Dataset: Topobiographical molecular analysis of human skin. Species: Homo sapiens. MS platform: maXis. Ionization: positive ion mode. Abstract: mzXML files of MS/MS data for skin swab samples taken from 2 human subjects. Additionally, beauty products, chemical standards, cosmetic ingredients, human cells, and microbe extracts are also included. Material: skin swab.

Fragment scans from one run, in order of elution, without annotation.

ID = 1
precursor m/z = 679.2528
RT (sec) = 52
'160.9922' '6'; '164.0793' '9'; '177.0889' '7'; '192.9487' '5'; '317.0870' '4';
'321.1037' '5'; '337.1010' '44'; '338.1078' '14'; '339.0321' '4'; '365.1340' '100';
'365.4516' '4'; '366.1355' '59'; '367.1417' '5'; '369.1185' '5'; '479.3022' '4';
'528.5963' '5'; '604.6382' '5'
$$$$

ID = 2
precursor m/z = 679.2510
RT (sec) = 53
'105.0322' '4'; '164.9208' '4'; '165.0843' '4'; '186.0629' '4'; '255.1201' '4';
'261.1057' '4'; '301.0522' '4'; '337.1024' '69'; '337.1567' '5'; '338.1036' '9';
'361.1784' '4'; '365.0464' '4'; '365.1335' '100'; '366.1358' '33'; '367.1488' '4';
'378.4393' '4'; '385.2329' '3'; '439.1146' '3'; '443.2279' '4'; '585.1018' '4';
'603.9881' '4'; '610.7006' '5'; '638.2028' '4'; '638.5544' '3'
$$$$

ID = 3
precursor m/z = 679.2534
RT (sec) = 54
'153.0652' '3'; '162.1369' '3'; '164.0807' '3'; '297.9968' '3'; '300.9556' '4';
'305.1365' '3'; '311.8199' '3'; '321.1086' '3'; '328.0091' '3'; '337.1028' '59';
'338.1078' '13'; '339.1050' '2'; '345.2026' '3'; '363.1723' '3'; '365.1335' '100';
'366.1385' '34'; '367.1414' '6'; '381.2755' '2'; '428.0901' '3'; '447.9828' '4';
'451.0600' '3'; '472.1169' '4'; '486.7345' '3'; '565.9384' '3'; '584.7363' '3';
'598.6058' '3'; '611.1821' '3'
$$$$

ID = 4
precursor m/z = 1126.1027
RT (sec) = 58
'142.0615' '5'; '144.0818' '7'; '146.0537' '8'; '157.0834' '4'; '159.0907' '5';
'188.0699' '43'; '189.0724' '9'; '205.0954' '100'; '206.0986' '16'; '206.1552' '4';
'207.0972' '5'; '211.0452' '5'; '365.1318' '4'; '370.1083' '5'; '429.1232' '4';
'508.0833' '4'; '520.7405' '4'; '563.0002' '4'; '641.0939' '6'; '668.7968' '6';
'882.1027' '5'; '883.8514' '4'; '922.0146' '26'; '923.0156' '8'; '924.0477' '4';
'944.5574' '5'; '952.9901' '4'; '1030.1106' '4'
$$$$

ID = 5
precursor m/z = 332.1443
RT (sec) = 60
'94.0802' '4'; '105.0326' '21'; '106.0376' '3'; '111.1143' '3'; '121.0642' '3';
'131.0423' '3'; '135.0923' '3'; '149.0587' '100'; '150.0606' '14'; '151.0744' '3';
'161.0653' '3'; '184.0695' '4'; '186.9997' '3'; '211.1203' '4'; '258.0946' '3';
'259.0409' '3'; '269.0033' '3'; '296.1908' '3'
$$$$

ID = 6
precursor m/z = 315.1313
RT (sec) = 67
'105.0316' '66'; '123.0410' '4'; '149.0579' '100'; '150.0613' '14'; '177.0893' '56';
'178.0027' '5'; '178.0930' '13'; '179.0919' '6'; '187.1111' '5'; '236.0892' '6';
'238.0238' '5'; '257.0670' '5'; '268.9281' '4'; '281.0667' '4'; '285.0874' '4';
'287.0411' '5'; '313.1570' '30'
$$$$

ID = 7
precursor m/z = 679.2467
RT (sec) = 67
'166.9542' '6'; '188.0681' '3'; '205.1003' '5'; '225.1007' '5'; '269.9137' '6';
'337.1027' '71'; '338.1083' '21'; '339.1747' '5'; '365.0653' '5'; '365.1335' '100';
'365.7912' '5'; '366.1381' '20'; '367.1371' '12'; '367.2490' '5'; '368.1449' '8';
'377.1407' '4'; '381.1086' '5'; '381.2600' '4'; '467.0545' '4'; '539.6094' '5'
$$$$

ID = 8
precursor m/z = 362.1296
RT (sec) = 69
'105.0320' '27'; '106.0349' '9'; '132.9953' '3'; '140.0484' '3'; '163.0743' '100';
'164.0767' '19'; '199.0588' '5'; '205.0922' '3'; '215.0220' '3'; '230.0644' '3';
'233.0960' '3'; '267.1575' '3'; '278.8979' '3'; '285.0808' '3'; '293.2214' '3';
'305.0600' '3'; '321.1048' '7'; '329.1876' '3'; '340.1054' '3'; '343.1509' '23';
'344.1579' '10'; '345.0695' '3'; '345.1541' '5'; '345.2708' '3'; '346.1636' '3';
'346.2672' '5'
$$$$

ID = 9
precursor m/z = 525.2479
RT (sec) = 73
'147.9991' '8'; '163.0800' '9'; '178.9989' '9'; '205.0995' '7'; '211.1695' '8';
'231.9501' '10'; '233.0907' '8'; '247.0929' '8'; '263.0724' '8'; '275.0663' '9';
'283.0804' '12'; '321.1079' '7'; '337.1024' '19'; '338.1136' '6'; '359.1108' '8';
'365.1335' '100'; '366.1389' '23'; '367.1361' '7'; '369.0306' '8'; '369.1136' '17';
'388.9461' '8'; '428.1807' '10'; '443.0647' '8'; '486.9846' '8'
$$$$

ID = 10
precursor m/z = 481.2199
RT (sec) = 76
'110.0668' '7'; '123.0432' '7'; '138.0966' '7'; '183.0970' '100'; '205.1060' '7';
'209.0254' '7'; '215.0381' '7'; '231.1755' '7'; '239.9664' '8'; '253.0221' '10';
'255.1199' '8'; '261.1057' '7'; '321.1075' '45'; '321.2318' '8'; '322.1051' '9';
'323.1152' '7'; '328.1855' '8'; '330.1586' '8'; '337.0142' '10'; '365.1184' '7';
'379.1472' '7'; '395.1934' '8'; '402.9659' '7'; '423.2662' '7'; '445.3691' '7';
'463.2853' '9'; '466.9943' '8'; '479.2192' '7'
$$$$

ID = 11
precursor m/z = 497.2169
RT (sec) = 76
'105.0337' '6'; '115.0038' '6'; '143.1108' '7'; '146.0463' '5'; '154.0877' '6';
'177.0931' '12'; '180.9940' '5'; '235.0975' '6'; '254.9929' '5'; '261.1410' '6';
'271.0974' '6'; '293.0512' '7'; '295.9957' '6'; '300.0388' '5'; '311.1601' '6';
'337.1030' '100'; '338.1072' '12'; '339.1198' '10'; '365.1335' '10'; '411.2052' '7';
'439.2542' '4'; '440.3360' '5'; '453.1608' '8'
$$$$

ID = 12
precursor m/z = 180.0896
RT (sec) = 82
'96.9931' '35'; '97.9683' '75'; '106.0329' '27'; '107.0878' '27'; '117.0640' '30';
'118.0470' '46'; '120.8521' '34'; '125.0961' '34'; '126.1009' '31'; '133.9900' '27';
'134.0659' '27'; '134.9721' '31'; '141.9573' '34'; '143.1057' '54'; '144.0470' '31';
'145.9310' '34'; '156.0807' '28'; '159.9680' '100'; '162.0761' '32'; '163.0799' '27';
'165.0918' '27'; '171.0854' '39'; '172.0924' '30'; '173.0771' '34'; '178.0558' '32';
'178.0934' '96'; '180.0903' '51'
$$$$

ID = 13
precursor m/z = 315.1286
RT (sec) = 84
'105.0328' '45'; '116.0681' '3'; '123.0408' '3'; '127.0382' '3'; '143.1013' '3';
'149.0586' '100'; '149.1332' '4'; '150.0594' '11'; '155.0889' '4'; '173.0693' '4';
'176.9910' '3'; '177.0897' '46'; '178.0939' '9'; '179.0910' '5'; '195.1004' '3';
'199.0581' '3'; '208.0436' '3'; '217.1630' '3'; '221.1717' '3'; '265.0948' '3';
'271.1368' '3'; '272.2675' '5'; '290.0605' '3'; '293.0241' '4'; '313.1598' '17'
$$$$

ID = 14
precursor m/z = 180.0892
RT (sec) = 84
'93.0686' '52'; '96.9990' '37'; '97.1263' '52'; '97.9647' '41'; '106.0357' '39';
'107.0817' '35'; '110.0835' '50'; '116.0402' '43'; '123.0433' '43'; '125.1028' '35';
'137.0592' '70'; '139.9651' '41'; '141.9572' '81'; '143.1038' '76'; '145.1085' '37';
'147.0332' '41'; '149.0652' '35'; '159.9694' '56'; '162.0028' '44'; '163.0826' '37';
'163.1333' '37'; '167.0802' '43'; '168.0453' '54'; '171.0834' '100'; '171.1418' '44';
'172.0664' '48'; '178.0928' '72'; '180.0884' '44'
$$$$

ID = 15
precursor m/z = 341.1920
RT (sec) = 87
'105.0322' '44'; '124.0553' '3'; '163.0744' '100'; '164.0787' '17'; '181.0421' '4';
'181.0819' '33'; '182.0802' '3'; '183.0982' '73'; '184.1009' '14'; '199.0748' '4';
'200.0635' '5'; '202.1046' '4'; '206.1009' '6'; '207.0954' '5'; '233.0292' '4';
'297.0687' '3'; '300.1490' '4'; '327.0807' '4'; '328.0703' '3'; '331.2071' '4';
'339.1009' '13'
$$$$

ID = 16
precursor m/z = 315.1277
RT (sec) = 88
'97.0635' '4'; '105.0315' '39'; '106.0361' '4'; '107.0390' '3'; '133.0618' '4';
'135.0807' '5'; '149.0587' '100'; '150.0633' '21'; '175.9714' '4'; '177.0890' '39';
'178.0919' '12'; '180.0056' '4'; '180.0910' '4'; '183.1026' '3'; '211.0740' '5';
'228.9650' '5'; '237.0984' '4'; '244.9193' '4'; '247.0774' '4'; '299.2575' '4';
'313.1270' '5'; '313.1593' '9'
$$$$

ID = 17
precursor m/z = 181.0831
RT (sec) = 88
'95.0488' '24'; '95.0856' '30'; '95.9729' '23'; '97.9669' '38'; '105.0688' '21';
'109.0657' '29'; '113.9638' '52'; '118.0448' '22'; '119.0795' '19'; '122.0725' '20';
'124.0243' '24'; '124.9893' '23'; '125.0893' '19'; '127.0829' '28'; '129.0724' '24';
'141.0844' '20'; '141.9596' '41'; '142.0448' '30'; '142.9348' '26'; '159.0856' '27';
'159.9655' '41'; '162.0735' '23'; '164.0690' '21'; '165.0883' '21'; '171.0828' '40';
'179.0747' '22'; '179.0945' '22'; '181.0815' '100'
$$$$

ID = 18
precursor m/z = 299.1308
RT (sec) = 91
'102.9278' '8'; '105.0317' '45'; '124.1217' '9'; '131.0877' '8'; '138.9858' '6';
'142.1633' '6'; '153.0700' '9'; '157.1231' '6'; '163.0766' '7'; '177.0885' '100';
'177.1231' '7'; '178.0911' '23'; '181.0778' '11'; '183.0988' '12'; '184.9606' '7';
'185.1094' '7'; '189.1262' '6'; '192.9485' '9'; '207.9947' '7'; '209.9058' '6';
'210.1276' '6'; '226.0860' '7'; '229.0883' '8'; '241.0145' '6'; '247.0489' '6';
'257.2452' '16'; '258.2527' '12'; '276.2602' '7'
$$$$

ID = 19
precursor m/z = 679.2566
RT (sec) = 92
'130.0472' '5'; '197.0127' '4'; '201.0629' '5'; '286.2635' '5'; '337.1040' '76';
'338.1063' '20'; '339.1087' '5'; '349.9356' '6'; '365.0139' '5'; '365.1354' '100';
'366.1372' '58'; '367.1456' '4'; '380.1350' '5'; '383.0824' '5'; '385.0972' '5';
'385.1519' '5'; '399.0761' '5'; '440.1023' '5'; '473.0891' '5'; '477.1062' '5';
'523.2886' '4'; '524.2350' '5'; '558.5086' '5'; '575.5609' '6'; '588.5787' '5'
$$$$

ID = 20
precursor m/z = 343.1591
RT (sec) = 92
'105.0324' '67'; '106.0364' '6'; '123.0454' '5'; '134.9698' '4'; '142.0662' '4';
'143.1131' '4'; '152.9987' '4'; '163.0735' '100'; '164.0755' '9'; '165.0762' '3';
'181.0805' '21'; '183.0965' '7'; '235.0914' '6'; '247.0834' '4'; '268.0681' '4';
'303.0111' '4'; '305.9947' '4'; '309.1397' '4'; '327.0775' '11'; '341.1217' '9'
$$$$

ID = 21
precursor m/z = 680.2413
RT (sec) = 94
'153.0183' '3'; '163.0773' '3'; '243.0992' '5'; '283.1135' '3'; '320.9430' '3';
'337.1022' '56'; '338.1060' '15'; '339.1068' '8'; '343.1072' '3'; '355.0154' '3';
'364.0059' '3'; '365.1335' '100'; '365.2017' '4'; '366.1365' '20'; '367.1369' '4';
'368.1358' '3'; '383.0898' '4'; '383.9820' '3'; '474.5385' '3'; '504.5799' '4';
'536.0034' '4'; '557.6769' '3'; '560.5964' '3'; '603.0496' '4'; '631.9142' '3';
'637.3585' '3'; '646.5970' '3'; '660.2372' '3'
$$$$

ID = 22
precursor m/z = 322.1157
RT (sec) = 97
'121.0817' '15'; '129.0493' '17'; '164.0818' '17'; '191.0505' '16'; '210.0816' '17';
'215.0585' '20'; '228.0694' '23'; '230.0252' '17'; '244.0365' '16'; '275.0530' '18';
'320.1530' '18'; '322.1127' '100'
$$$$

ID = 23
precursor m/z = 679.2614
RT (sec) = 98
'198.9767' '4'; '209.0283' '3'; '283.0268' '3'; '301.0935' '3'; '337.1027' '42';
'338.1071' '11'; '339.0722' '3'; '339.0978' '3'; '359.2357' '3'; '365.0539' '4';
'365.1349' '100'; '365.2173' '3'; '366.1387' '16'; '367.1415' '3'; '367.2452' '3';
'368.1640' '4'; '379.1086' '4'; '381.2523' '3'; '383.0935' '8'; '412.0724' '3';
'473.0287' '3'; '501.0273' '3'; '533.5212' '4'; '552.0529' '3'; '602.0545' '3';
'610.5726' '4'; '618.3148' '3'; '646.0264' '4'
$$$$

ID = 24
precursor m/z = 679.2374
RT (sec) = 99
'98.9708' '4'; '123.0807' '3'; '187.0050' '3'; '209.0455' '3'; '212.0196' '5';
'229.0914' '4'; '229.9950' '4'; '267.0567' '4'; '267.1120' '3'; '270.0280' '5';
'312.9723' '4'; '317.2037' '4'; '323.2268' '4'; '337.1027' '56'; '337.1665' '4';
'338.1023' '14'; '339.1074' '6'; '365.1336' '100'; '365.1868' '4'; '366.1346' '32';
'367.1358' '12'; '373.2435' '4'; '381.1047' '4'; '383.1038' '5'; '387.1170' '5';
'483.0349' '4'; '551.9874' '5'
$$$$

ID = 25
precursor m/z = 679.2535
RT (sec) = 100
'149.0262' '5'; '163.0723' '4'; '215.0177' '4'; '218.0896' '7'; '254.0128' '5';
'271.0319' '4'; '321.1035' '4'; '335.1553' '4'; '337.1031' '63'; '338.1047' '9';
'339.1101' '6'; '364.1996' '4'; '365.0614' '5'; '365.1335' '100'; '366.1364' '40';
'367.1092' '4'; '367.1381' '3'; '368.1410' '4'; '383.0983' '4'; '396.1820' '4';
'398.1076' '4'; '437.0088' '5'; '493.1592' '4'; '497.0663' '6'; '550.1252' '6';
'571.0386' '5'; '596.2923' '4'; '602.1177' '4'
$$$$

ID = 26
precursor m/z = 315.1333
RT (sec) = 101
'91.0542' '5'; '105.0320' '29'; '106.0342' '7'; '116.9650' '5'; '126.0451' '5';
'149.0189' '5'; '149.0585' '100'; '150.0605' '23'; '151.0641' '5'; '155.1061' '5';
'163.0799' '4'; '175.1100' '4'; '177.0885' '65'; '178.0943' '9'; '216.1093' '4';
'240.0679' '7'; '246.0094' '4'; '249.0592' '4'; '256.2516' '4'; '297.0603' '4';
'313.1580' '7'
$$$$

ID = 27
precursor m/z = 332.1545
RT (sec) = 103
'105.0318' '17'; '106.0367' '5'; '107.0404' '4'; '113.1288' '3'; '149.0578' '100';
'149.1355' '3'; '150.0619' '13'; '151.0572' '3'; '151.0915' '3'; '163.0392' '3';
'181.0798' '3'; '195.0586' '3'; '198.1249' '4'; '202.0762' '4'; '214.1137' '3';
'219.1302' '3'; '228.1954' '3'; '229.0432' '3'; '235.0974' '3'; '236.0770' '3';
'277.1705' '4'; '280.2074' '3'; '291.2195' '3'; '295.1957' '4'; '303.0388' '3';
'309.0676' '4'; '313.0672' '3'; '315.9513' '3'
$$$$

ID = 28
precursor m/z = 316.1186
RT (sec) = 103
'105.0312' '31'; '106.0342' '7'; '123.0409' '4'; '128.9680' '4'; '139.0046' '3';
'149.0582' '100'; '150.0621' '17'; '175.0574' '4'; '177.0889' '48'; '178.0929' '10';
'179.0174' '3'; '179.0732' '4'; '207.0352' '4'; '209.0627' '4'; '212.0717' '4';
'229.0470' '3'; '247.0989' '4'; '293.0817' '4'; '295.8861' '3'; '308.1861' '5';
'314.1651' '7'
$$$$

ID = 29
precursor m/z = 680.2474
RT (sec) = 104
'105.0362' '4'; '160.9910' '2'; '178.9988' '4'; '188.9977' '4'; '197.0155' '3';
'221.0888' '3'; '281.1834' '4'; '321.1106' '5'; '337.1025' '40'; '338.1064' '20';
'339.1084' '4'; '361.0950' '3'; '365.0766' '4'; '365.1353' '100'; '366.1382' '18';
'367.1389' '10'; '368.1353' '6'; '372.0690' '5'; '383.0962' '3'; '431.1104' '3';
'517.0674' '3'; '529.6019' '5'; '537.5422' '4'; '603.5871' '3'; '638.0416' '4';
'659.5481' '5'
$$$$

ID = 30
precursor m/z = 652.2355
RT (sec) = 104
'105.0322' '7'; '150.8448' '7'; '195.1003' '6'; '204.9778' '7'; '210.0210' '5';
'223.0056' '8'; '269.1531' '5'; '280.9434' '5'; '283.9272' '7'; '303.1115' '5';
'307.1470' '5'; '313.1552' '11'; '329.2199' '6'; '337.1031' '100'; '337.1598' '6';
'337.1843' '6'; '338.1053' '46'; '339.1084' '11'; '340.1053' '5'; '365.1289' '5';
'367.1384' '7'; '421.1336' '6'; '421.9092' '6'; '488.0993' '6'; '496.0863' '7';
'509.1278' '7'; '607.0698' '6'
$$$$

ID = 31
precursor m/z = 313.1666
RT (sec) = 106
'105.0322' '36'; '122.1011' '5'; '123.0387' '6'; '148.8176' '5'; '148.9801' '6';
'149.0591' '100'; '150.0606' '6'; '163.0748' '6'; '163.1078' '5'; '165.0586' '5';
'169.0440' '5'; '169.1242' '5'; '177.0897' '45'; '203.0553' '5'; '215.1401' '5';
'245.0064' '5'; '245.0375' '5'; '250.1555' '5'; '266.1867' '6'; '267.1867' '5';
'274.0548' '5'; '275.0760' '6'; '276.0794' '5'; '282.1143' '5'; '289.9926' '5';
'292.0684' '5'; '293.1975' '5'; '311.2582' '5'
$$$$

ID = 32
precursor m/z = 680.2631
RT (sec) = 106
'110.0730' '4'; '221.0770' '4'; '244.1048' '3'; '257.0320' '3'; '269.0781' '3';
'311.0548' '3'; '318.0469' '4'; '337.1016' '36'; '337.2332' '3'; '338.1049' '13';
'339.1053' '2'; '365.1354' '100'; '365.2133' '4'; '366.1345' '24'; '367.1346' '5';
'383.1645' '3'; '399.0761' '3'; '434.1706' '4'; '444.0903' '3'; '475.1454' '3';
'506.5874' '3'; '513.0967' '3'; '545.9550' '3'; '572.6456' '3'; '635.9442' '4';
'637.3438' '3'; '639.5089' '3'
$$$$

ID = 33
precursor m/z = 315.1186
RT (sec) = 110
'92.0567' '4'; '95.0875' '7'; '105.0329' '48'; '106.0366' '3'; '107.0549' '3';
'115.9502' '4'; '123.0418' '5'; '135.0853' '5'; '149.0583' '100'; '150.0585' '9';
'159.0580' '4'; '168.9975' '4'; '177.0891' '57'; '178.0935' '4'; '216.1240' '4';
'217.0749' '4'; '221.0149' '5'; '231.0575' '4'; '238.0637' '4'; '246.9958' '4';
'249.1157' '4'; '259.1335' '4'; '272.0573' '4'; '291.0262' '3'; '291.9087' '4';
'313.0848' '4'; '313.1624' '14'; '313.3170' '4'
$$$$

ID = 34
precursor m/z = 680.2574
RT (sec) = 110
'197.0406' '2'; '234.0804' '2'; '336.1898' '2'; '337.1031' '35'; '338.1074' '10';
'339.1023' '3'; '339.1966' '2'; '365.1353' '100'; '366.1384' '28'; '367.1450' '6';
'372.2032' '2'; '502.1625' '2'; '529.9818' '2'; '546.7310' '2'; '573.6451' '2'
$$$$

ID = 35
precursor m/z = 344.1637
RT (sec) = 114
'95.9542' '4'; '105.0322' '42'; '106.0341' '5'; '113.0972' '4'; '123.0432' '6';
'163.0737' '100'; '164.0784' '20'; '179.0361' '5'; '217.1541' '5'; '234.9725' '4';
'249.0750' '5'; '272.1656' '5'; '285.0911' '4'; '287.1490' '5'; '290.1451' '5';
'306.1687' '5'; '309.1783' '5'; '317.1010' '5'; '326.1178' '5'; '327.0663' '3';
'329.1803' '8'
$$$$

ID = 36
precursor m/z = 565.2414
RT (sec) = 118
'123.0432' '5'; '144.9911' '4'; '179.0042' '6'; '225.1075' '11'; '235.0396' '5';
'257.1564' '6'; '267.1526' '4'; '279.1190' '4'; '291.0876' '3'; '337.1041' '9';
'347.0186' '5'; '352.1297' '5'; '365.1344' '100'; '366.1396' '36'; '366.1982' '6';
'367.1326' '7'; '371.0842' '4'; '387.1679' '5'; '432.1680' '4'; '456.9991' '5';
'461.6649' '6'; '465.1916' '5'; '467.2307' '5'; '498.5027' '4'; '498.7203' '4';
'549.1465' '7'; '555.5198' '5'
$$$$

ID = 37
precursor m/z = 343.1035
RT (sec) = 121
'105.0330' '42'; '112.0867' '4'; '128.0440' '4'; '135.0253' '4'; '136.0762' '4';
'139.0375' '4'; '140.0521' '4'; '141.1105' '4'; '146.0728' '4'; '159.0756' '4';
'163.0733' '100'; '164.0766' '13'; '165.0751' '8'; '167.1367' '4'; '169.0493' '4';
'171.0741' '4'; '181.0466' '18'; '187.0241' '4'; '193.0466' '5'; '193.0795' '5';
'209.1260' '4'; '223.0620' '4'; '229.0673' '4'; '259.1529' '4'; '291.0195' '4';
'320.0748' '4'; '326.1753' '4'; '327.0778' '5'
$$$$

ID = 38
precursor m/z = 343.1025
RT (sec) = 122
'92.0548' '4'; '105.0328' '56'; '106.0342' '8'; '119.0557' '5'; '123.0410' '7';
'142.1183' '4'; '155.1210' '4'; '163.0419' '4'; '163.0747' '100'; '164.0761' '8';
'165.0189' '4'; '165.0842' '4'; '175.1153' '4'; '181.0473' '9'; '193.0533' '12';
'199.0580' '6'; '199.1790' '4'; '200.1338' '4'; '249.1848' '4'; '255.0484' '5';
'280.1609' '4'; '318.1037' '4'; '318.1640' '4'; '323.0803' '4'; '325.0828' '4';
'326.1034' '4'; '327.0854' '4'; '337.8907' '4'
$$$$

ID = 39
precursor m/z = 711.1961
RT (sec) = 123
'139.0382' '21'; '151.0336' '13'; '187.0377' '12'; '205.0461' '10'; '217.0310' '12';
'219.0714' '10'; '247.0585' '12'; '271.0587' '23'; '283.0568' '13'; '289.0671' '50';
'289.1108' '9'; '291.0813' '24'; '292.0893' '13'; '301.0711' '16'; '339.1123' '12';
'365.1332' '100'; '366.1344' '47'; '367.1361' '11'; '403.1015' '11'; '409.0881' '20';
'421.1122' '16'; '423.1263' '13'; '427.0981' '29'; '428.0976' '16'; '562.5801' '9';
'579.1477' '35'; '580.1490' '17'; '711.1884' '28'
$$$$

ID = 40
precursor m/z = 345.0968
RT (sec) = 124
'105.0323' '46'; '106.0370' '6'; '110.0980' '4'; '123.0434' '3'; '136.0761' '3';
'137.0193' '3'; '163.0743' '100'; '164.0359' '6'; '164.0770' '18'; '165.0524' '6';
'165.0811' '6'; '171.1087' '4'; '181.0484' '10'; '182.0493' '6'; '183.0593' '4';
'190.0514' '3'; '193.0477' '21'; '223.0620' '4'; '233.0727' '7'; '241.1040' '4';
'266.0699' '4'; '293.0204' '4'; '317.0899' '3'; '324.2283' '3'; '325.0665' '4';
'327.0836' '7'; '329.0807' '4'; '345.0962' '6'
$$$$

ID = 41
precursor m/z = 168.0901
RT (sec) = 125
'105.0342' '5'; '109.0281' '4'; '109.0637' '4'; '109.0990' '4'; '110.0710' '5';
'111.0058' '23'; '112.0443' '5'; '117.0888' '12'; '121.0500' '5'; '124.0509' '6';
'126.0298' '11'; '131.1044' '17'; '132.0570' '8'; '139.0516' '5'; '139.0731' '8';
'141.0535' '19'; '148.0377' '4'; '148.9656' '4'; '149.1162' '95'; '150.1171' '17';
'152.0505' '4'; '153.0874' '6'; '161.0804' '4'; '162.0483' '4'; '164.0538' '4';
'166.0435' '4'; '166.1421' '4'; '168.0897' '100'
$$$$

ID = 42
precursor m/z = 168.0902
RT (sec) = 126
'95.0818' '3'; '103.0550' '3'; '109.0635' '3'; '111.0063' '14'; '111.0829' '4';
'113.9658' '4'; '115.0572' '4'; '117.0297' '4'; '117.0881' '9'; '118.0906' '4';
'121.0483' '4'; '125.0579' '7'; '126.0299' '12'; '129.0234' '4'; '131.1056' '15';
'132.0608' '7'; '132.1132' '5'; '135.0045' '4'; '141.0535' '16'; '144.9696' '4';
'147.0313' '6'; '149.0385' '4'; '149.0910' '3'; '149.1156' '73'; '150.1204' '18';
'151.1234' '9'; '158.8150' '4'; '168.0898' '100'
$$$$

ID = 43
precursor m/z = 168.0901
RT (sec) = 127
'82.9651' '4'; '94.0358' '4'; '112.0430' '9'; '112.9682' '4'; '117.0918' '21';
'120.0774' '4'; '121.0544' '8'; '122.0404' '3'; '123.0851' '4'; '123.1137' '4';
'125.0604' '5'; '130.9625' '5'; '131.1059' '23'; '132.0660' '4'; '133.0136' '5';
'139.0702' '5'; '144.0398' '4'; '147.0278' '5'; '149.1158' '100'; '150.1174' '17';
'151.0377' '4'; '157.0534' '4'; '159.0555' '4'; '159.0805' '5'; '160.0726' '4';
'161.0526' '4'; '166.1236' '4'; '168.0889' '100'
$$$$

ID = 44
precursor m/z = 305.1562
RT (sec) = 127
'94.0408' '9'; '95.0442' '4'; '109.0263' '3'; '121.0314' '3'; '122.0344' '16';
'137.0589' '100'; '138.0600' '19'; '147.1199' '3'; '149.1185' '3'; '153.0708' '3';
'155.1185' '6'; '167.0621' '3'; '169.0641' '5'; '171.0754' '3'; '186.0682' '3';
'191.0669' '3'; '197.0546' '4'; '202.1017' '3'; '211.1202' '3'; '241.0601' '3';
'241.0869' '6'; '246.1155' '3'; '252.1625' '4'; '273.1077' '4'; '285.2816' '4';
'298.1510' '4'; '303.0861' '3'; '305.1543' '44'
$$$$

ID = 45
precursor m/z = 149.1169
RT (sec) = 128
'98.0217' '16'; '105.0313' '100'; '105.0694' '15'; '106.0390' '17'; '108.9598' '13';
'112.9259' '13'; '117.0908' '15'; '118.0447' '19'; '118.9385' '18'; '124.0132' '13';
'129.0470' '17'; '130.0093' '27'; '131.0002' '15'; '132.0040' '15'
$$$$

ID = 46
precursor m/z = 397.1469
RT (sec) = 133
'100.9646' '6'; '105.0310' '13'; '110.9718' '8'; '143.1060' '7'; '147.0596' '7';
'149.0578' '7'; '167.0693' '14'; '168.0761' '6'; '169.1035' '6'; '177.0900' '8';
'209.0764' '54'; '210.0836' '9'; '219.0714' '7'; '221.0809' '7'; '223.9805' '6';
'225.1036' '7'; '243.0510' '8'; '245.1776' '7'; '249.0719' '8'; '251.1236' '12';
'325.1562' '9'; '338.2124' '7'; '345.1266' '6'; '345.2542' '7'; '365.2438' '8';
'378.1182' '6'; '395.0985' '7'; '397.1473' '100'
$$$$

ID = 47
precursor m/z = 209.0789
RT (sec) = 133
'95.0023' '8'; '95.0507' '7'; '99.0440' '20'; '105.0306' '11'; '109.0990' '7';
'119.0817' '7'; '121.0598' '8'; '122.0594' '8'; '131.0468' '8'; '135.0844' '11';
'145.0988' '14'; '147.0813' '8'; '148.0522' '7'; '149.0572' '22'; '149.0947' '12';
'149.1355' '8'; '150.0644' '9'; '163.0405' '8'; '163.1028' '8'; '169.1185' '17';
'178.0593' '11'; '182.0950' '8'; '193.1214' '8'; '194.0562' '38'; '195.0642' '7';
'201.0038' '9'; '207.0925' '11'; '209.0766' '100'
$$$$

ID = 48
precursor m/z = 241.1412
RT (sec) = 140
'95.0429' '5'; '99.0442' '10'; '111.0774' '5'; '115.0741' '6'; '119.0829' '7';
'127.0749' '5'; '132.0997' '30'; '137.0937' '5'; '153.0896' '6'; '155.0697' '6';
'165.0943' '6'; '168.9948' '7'; '169.1034' '6'; '179.1089' '6'; '190.0842' '6';
'192.1373' '6'; '194.0214' '6'; '197.1256' '21'; '203.1034' '6'; '204.0480' '8';
'205.0811' '13'; '207.1355' '6'; '211.1201' '6'; '223.0945' '10'; '227.0974' '6';
'239.0882' '14'; '239.1262' '8'; '241.1400' '100'
$$$$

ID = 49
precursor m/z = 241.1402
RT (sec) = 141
'95.0507' '10'; '99.0499' '8'; '110.0959' '9'; '113.0548' '9'; '119.0838' '8';
'132.0998' '26'; '133.1034' '9'; '137.1007' '9'; '141.0702' '9'; '161.1004' '10';
'163.0665' '8'; '165.0882' '12'; '177.0887' '10'; '179.0971' '9'; '180.1096' '8';
'197.0797' '8'; '197.1279' '26'; '205.1238' '9'; '206.0894' '9'; '207.1296' '10';
'207.1496' '11'; '209.0224' '13'; '219.0948' '9'; '222.1098' '9'; '225.1154' '17';
'239.0848' '13'; '239.1224' '13'; '241.1397' '100'
$$$$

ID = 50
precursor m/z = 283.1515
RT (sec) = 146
'106.0411' '4'; '107.0508' '4'; '115.0742' '6'; '127.0740' '4'; '133.0962' '5';
'143.0656' '5'; '149.0991' '4'; '151.0451' '5'; '154.0729' '5'; '177.1258' '5';
'187.1115' '5'; '190.1145' '6'; '193.0857' '4'; '205.1202' '5'; '211.0423' '5';
'219.0655' '5'; '223.1274' '5'; '229.1245' '6'; '233.1263' '5'; '246.0937' '5';
'247.1285' '9'; '265.1350' '19'; '265.1951' '5'; '266.1410' '5'; '275.1355' '4';
'281.0923' '5'; '281.1331' '21'; '283.1501' '100'
$$$$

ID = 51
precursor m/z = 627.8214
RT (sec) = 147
'110.0664' '8'; '187.0995' '5'; '243.1087' '5'; '253.0913' '11'; '283.1470' '52';
'284.1531' '9'; '289.1474' '5'; '333.6764' '5'; '338.6745' '7'; '344.1468' '5';
'352.1627' '7'; '365.1332' '15'; '365.1895' '5'; '366.1401' '6'; '367.2223' '5';
'402.7026' '5'; '411.7061' '6'; '414.1292' '5'; '461.2342' '5'; '480.2177' '13';
'481.2280' '12'; '487.7437' '5'; '501.0718' '5'; '501.6772' '6'; '518.7839' '5';
'551.2856' '7'; '600.5968' '6'; '627.8188' '100'
$$$$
